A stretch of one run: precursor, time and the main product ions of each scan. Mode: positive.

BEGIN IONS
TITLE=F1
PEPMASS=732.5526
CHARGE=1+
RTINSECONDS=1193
235.065 14
286.134 7
341.098 10
359.224 18
419.887 26
464.085 9
476.229 31
491.295 8
492.274 7
507.245 11
508.996 10
590.443 7
604.542 11
623.198 34
625.958 34
628.195 7
640.501 9
643.430 28
654.844 21
656.473 7
668.925 21
669.707 12
670.398 19
672.451 15
679.368 26
687.839 57
688.565 14
696.241 25
697.037 16
702.297 7
704.919 17
713.758 68
714.375 77
715.278 100
715.869 6
717.114 7
END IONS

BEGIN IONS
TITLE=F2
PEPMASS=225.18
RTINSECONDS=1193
122.871 6
147.085 4
149.179 9
150.999 7
164.970 10
179.143 12
182.853 9
183.907 4
189.098 44
197.036 6
207.113 100
208.118 7
210.036 4
END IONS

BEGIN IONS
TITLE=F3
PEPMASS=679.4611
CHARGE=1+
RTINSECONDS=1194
390.435 31
447.417 25
459.287 25
488.436 43
505.533 42
506.405 76
507.194 29
534.343 45
546.571 44
552.089 39
563.305 27
604.563 27
621.441 69
622.563 57
637.630 55
653.149 47
662.133 100
662.940 49
666.445 36
END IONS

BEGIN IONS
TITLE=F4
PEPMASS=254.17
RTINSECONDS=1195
87.945 9
102.003 19
107.026 8
120.950 7
128.105 10
130.019 57
147.069 58
148.045 51
149.132 7
150.103 7
151.053 11
152.964 9
154.071 10
162.143 19
163.144 7
164.076 8
174.123 8
176.059 7
177.081 7
178.995 13
179.998 15
180.971 23
182.101 24
182.937 10
192.960 14
194.024 24
201.206 10
202.098 23
203.149 50
204.107 94
207.097 9
208.214 11
220.076 7
235.182 25
236.062 100
237.218 17
END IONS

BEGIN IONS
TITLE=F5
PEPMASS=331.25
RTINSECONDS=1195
271.242 5
285.092 15
295.101 16
313.081 100
END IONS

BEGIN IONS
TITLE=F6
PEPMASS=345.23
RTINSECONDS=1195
217.187 11
218.067 6
285.083 5
299.165 4
301.096 4
309.244 59
327.116 100
END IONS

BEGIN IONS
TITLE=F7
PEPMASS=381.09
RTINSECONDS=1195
217.263 5
253.012 7
253.980 7
321.192 11
335.074 15
337.237 10
339.048 5
345.077 25
362.263 11
363.040 100
364.036 18
END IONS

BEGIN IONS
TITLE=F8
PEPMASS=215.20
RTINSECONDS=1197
108.983 5
123.101 4
169.189 6
173.150 6
179.073 17
187.198 5
197.098 100
END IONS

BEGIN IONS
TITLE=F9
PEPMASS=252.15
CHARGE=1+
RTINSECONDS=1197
148.963 24
149.988 16
163.057 7
163.999 7
177.000 6
179.101 7
180.093 5
191.067 100
192.064 88
200.045 11
201.101 11
205.043 23
206.023 23
233.159 16
234.083 33
END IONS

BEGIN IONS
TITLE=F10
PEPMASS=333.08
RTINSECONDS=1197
179.126 4
191.110 6
197.007 6
233.183 5
235.219 6
245.156 6
251.159 14
255.038 4
261.093 5
269.227 9
271.026 7
273.132 10
275.164 6
287.090 20
288.888 4
290.944 8
297.170 19
305.197 6
314.191 12
315.118 100
END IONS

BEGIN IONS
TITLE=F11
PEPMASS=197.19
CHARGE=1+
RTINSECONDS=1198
82.985 12
94.988 19
97.041 8
109.024 18
122.985 22
137.086 4
141.041 7
150.986 8
155.149 9
169.146 11
179.096 100
END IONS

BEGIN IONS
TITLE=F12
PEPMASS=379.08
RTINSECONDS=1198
223.234 5
233.123 11
235.158 13
251.072 14
252.015 17
288.978 4
301.175 5
320.910 4
333.125 10
342.114 4
343.156 7
360.195 19
361.063 100
END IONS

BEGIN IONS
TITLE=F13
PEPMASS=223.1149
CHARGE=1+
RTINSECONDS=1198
148.961 5
151.030 5
163.041 100
165.186 4
172.051 9
177.027 60
181.018 5
195.170 7
205.041 83
END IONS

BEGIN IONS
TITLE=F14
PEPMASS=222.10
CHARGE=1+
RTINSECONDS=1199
88.051 14
102.040 4
115.957 10
130.121 14
144.060 6
146.927 5
148.038 82
162.125 9
165.005 5
175.982 6
177.107 4
178.123 11
179.129 4
180.009 15
180.946 8
193.109 6
194.070 14
203.102 11
204.072 100
204.954 7
END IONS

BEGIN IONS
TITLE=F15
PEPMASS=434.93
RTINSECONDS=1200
163.071 26
179.032 47
180.954 7
270.938 9
288.239 6
289.009 53
290.000 14
307.130 25
308.051 5
347.234 5
375.211 6
388.050 5
389.153 16
390.248 4
398.106 8
399.108 24
416.168 42
417.025 100
418.003 7
END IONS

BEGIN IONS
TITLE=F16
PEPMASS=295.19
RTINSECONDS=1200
195.192 5
217.169 4
221.048 56
235.216 7
237.175 7
239.085 31
249.186 31
251.175 7
252.984 6
259.066 14
267.111 9
277.111 100
278.007 5
END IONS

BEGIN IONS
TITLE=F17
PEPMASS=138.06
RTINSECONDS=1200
69.012 28
87.951 6
95.966 100
108.913 10
110.047 41
111.074 6
120.066 73
120.904 14
END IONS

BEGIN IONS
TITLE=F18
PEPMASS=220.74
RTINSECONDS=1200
107.006 5
120.995 5
125.962 5
135.055 5
136.009 8
137.010 22
147.082 8
148.063 16
151.000 8
152.140 4
159.121 10
160.064 13
161.078 16
162.001 9
163.125 9
164.173 15
165.003 8
174.067 11
175.125 25
176.124 8
177.038 16
178.025 29
179.005 36
184.049 11
185.173 7
190.167 4
192.136 13
193.074 21
199.944 5
201.992 57
203.046 100
204.026 17
205.058 5
END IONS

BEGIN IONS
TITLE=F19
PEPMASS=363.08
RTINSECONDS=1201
149.106 5
161.176 4
175.118 11
189.209 6
217.024 18
217.971 26
235.102 32
236.076 11
285.254 4
303.015 4
304.819 4
317.162 12
321.052 4
327.056 9
334.159 4
335.071 6
344.100 34
345.048 100
346.219 9
END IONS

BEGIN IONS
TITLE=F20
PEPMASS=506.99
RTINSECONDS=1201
347.014 5
361.033 15
378.239 8
379.103 6
424.942 5
443.169 6
445.038 5
446.124 4
447.284 4
449.373 6
461.262 8
462.150 7
463.343 8
471.177 31
488.212 46
489.100 100
490.256 6
END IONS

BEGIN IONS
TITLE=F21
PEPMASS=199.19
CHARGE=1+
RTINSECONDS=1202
68.996 5
70.099 2
72.014 4
74.076 3
81.938 3
82.975 5
83.934 7
92.949 3
95.063 3
96.070 3
96.980 4
98.043 8
100.140 2
101.030 3
106.997 3
107.920 3
109.073 5
110.982 4
112.065 4
114.941 3
122.105 3
125.111 3
128.067 2
139.130 6
139.999 4
153.069 7
157.067 14
157.990 5
162.954 8
164.106 3
170.036 3
171.031 18
181.164 39
181.948 3
184.147 7
199.192 100
END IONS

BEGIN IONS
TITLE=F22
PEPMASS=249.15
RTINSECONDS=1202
161.093 5
165.147 13
173.033 6
175.037 8
179.195 7
187.144 6
189.056 28
191.083 8
193.156 10
203.055 19
205.089 9
207.149 10
212.858 7
219.020 5
221.083 22
231.030 100
232.202 9
END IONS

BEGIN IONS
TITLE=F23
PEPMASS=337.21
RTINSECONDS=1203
215.228 5
233.139 15
251.127 7
265.083 17
283.009 50
287.126 6
291.180 6
301.130 8
305.113 6
319.113 100
END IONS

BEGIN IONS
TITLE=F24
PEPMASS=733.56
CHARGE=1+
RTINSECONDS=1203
283.336 19
334.343 42
344.035 13
398.888 15
423.273 17
427.424 12
453.236 21
467.101 22
513.088 18
525.540 13
548.920 17
555.866 11
564.990 11
567.448 23
570.754 14
588.603 36
591.035 26
605.265 24
607.437 32
621.711 25
633.312 18
637.078 18
648.223 33
651.997 12
652.596 12
668.890 15
670.787 18
671.545 24
687.404 20
697.134 75
698.059 31
700.311 17
714.957 100
715.494 95
716.015 57
717.099 17
END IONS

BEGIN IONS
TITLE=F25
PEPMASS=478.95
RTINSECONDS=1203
268.949 10
315.049 6
332.314 5
333.210 9
351.276 8
397.264 4
415.254 13
417.436 6
419.166 7
421.363 5
432.117 4
432.795 6
433.349 19
434.123 14
435.045 13
442.077 6
443.078 23
449.436 4
460.143 36
461.054 100
END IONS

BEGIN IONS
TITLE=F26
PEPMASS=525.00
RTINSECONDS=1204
163.042 8
220.958 5
239.023 5
345.412 4
349.359 6
361.094 7
378.123 7
378.866 9
393.228 4
397.246 15
398.251 5
421.259 11
437.133 9
437.915 7
438.518 5
445.142 5
451.160 7
459.367 6
461.320 7
462.283 10
463.216 6
467.459 5
468.335 8
471.120 15
478.401 6
479.139 27
480.284 20
481.272 21
488.026 14
489.131 56
493.399 5
497.168 19
506.171 38
507.070 100
507.972 12
END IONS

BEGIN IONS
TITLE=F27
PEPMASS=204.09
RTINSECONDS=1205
125.900 63
134.056 5
138.028 10
144.059 7
162.080 7
167.968 45
176.087 5
185.930 100
188.959 10
END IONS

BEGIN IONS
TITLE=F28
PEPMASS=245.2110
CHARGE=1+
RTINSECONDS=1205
126.065 7
145.150 5
168.038 15
172.124 6
173.207 7
174.210 5
182.976 9
184.174 11
186.076 30
188.039 6
200.091 22
201.072 15
201.940 24
204.131 20
205.053 6
210.137 9
212.887 5
213.948 24
214.891 23
217.143 5
218.154 28
228.119 100
229.140 15
END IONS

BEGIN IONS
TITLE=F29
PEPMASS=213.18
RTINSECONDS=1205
66.968 7
81.028 17
87.920 7
92.963 7
94.913 40
97.045 8
106.985 16
109.045 10
112.959 6
121.094 34
131.108 5
135.079 29
152.977 6
167.118 12
167.987 7
169.173 4
170.015 4
171.050 17
177.096 63
185.000 20
195.080 100
196.111 12
END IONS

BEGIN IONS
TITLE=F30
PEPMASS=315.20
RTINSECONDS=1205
185.114 4
186.986 5
188.076 14
231.089 6
241.112 10
245.143 8
255.222 4
259.075 10
269.050 22
273.133 8
279.143 9
287.136 11
297.036 100
298.183 6
END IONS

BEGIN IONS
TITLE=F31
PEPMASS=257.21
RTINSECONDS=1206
169.122 4
183.009 8
187.190 4
197.030 4
203.100 30
214.189 5
215.168 9
221.087 80
225.172 10
229.207 11
239.140 100
240.107 12
END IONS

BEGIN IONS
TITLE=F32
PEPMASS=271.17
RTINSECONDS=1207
147.024 43
161.107 5
197.187 4
201.114 7
202.967 100
213.141 6
215.105 6
225.159 7
227.181 4
229.210 10
235.134 9
243.112 5
253.062 67
END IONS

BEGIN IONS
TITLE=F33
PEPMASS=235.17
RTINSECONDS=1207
135.054 6
137.138 5
147.072 5
161.020 12
163.063 13
175.020 11
177.068 10
179.003 48
189.052 29
191.091 7
192.040 5
193.100 31
207.137 16
216.997 100
218.087 9
END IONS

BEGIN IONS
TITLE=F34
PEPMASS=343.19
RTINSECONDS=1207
207.104 6
215.171 4
240.202 18
297.168 12
299.047 5
307.125 11
315.264 5
324.270 4
325.137 100
END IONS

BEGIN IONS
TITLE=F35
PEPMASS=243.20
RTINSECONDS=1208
169.050 9
189.058 11
201.190 6
207.139 65
215.209 8
225.113 100
END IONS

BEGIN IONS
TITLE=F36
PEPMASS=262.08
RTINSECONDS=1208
147.908 7
152.089 7
154.148 10
164.048 24
165.182 6
177.931 7
182.042 4
183.096 11
189.939 100
205.910 27
216.138 7
220.033 16
234.061 5
243.196 7
244.039 34
245.254 4
END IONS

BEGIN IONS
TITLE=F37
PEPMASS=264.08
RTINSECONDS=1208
135.880 8
149.929 13
152.098 6
154.066 12
164.144 25
165.068 4
180.071 5
183.147 10
191.960 100
204.148 5
207.991 20
222.018 16
236.135 8
246.133 36
END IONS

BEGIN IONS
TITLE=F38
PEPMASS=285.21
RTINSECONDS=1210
215.069 5
225.081 7
229.088 51
235.226 6
239.064 9
249.118 17
257.214 6
266.993 100
END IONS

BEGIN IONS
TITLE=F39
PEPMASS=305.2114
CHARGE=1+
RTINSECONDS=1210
241.215 7
244.969 6
247.061 4
259.027 15
259.988 6
261.150 5
263.101 5
269.093 7
277.192 4
287.043 100
288.181 10
END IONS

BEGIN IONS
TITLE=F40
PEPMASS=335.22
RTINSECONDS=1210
207.102 5
221.059 4
243.188 4
271.214 7
275.151 4
289.104 15
291.225 5
299.276 16
307.106 4
317.138 100
318.109 5
END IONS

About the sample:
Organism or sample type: Ircinia campana
MS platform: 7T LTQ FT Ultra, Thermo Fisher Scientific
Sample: method: reverse phase LC, positive ESI, FT-ICR; setting: near-shore hard bottom reef; treatment: exhalent seawater; material: seawater dissolved organic matter extract
Title: MetaboLights MTBLS281 - GNPS Sponge exhalent seawater contains a unique chemical profile of dissolved organic matter
Keywords: Coral reef sea water
Accession: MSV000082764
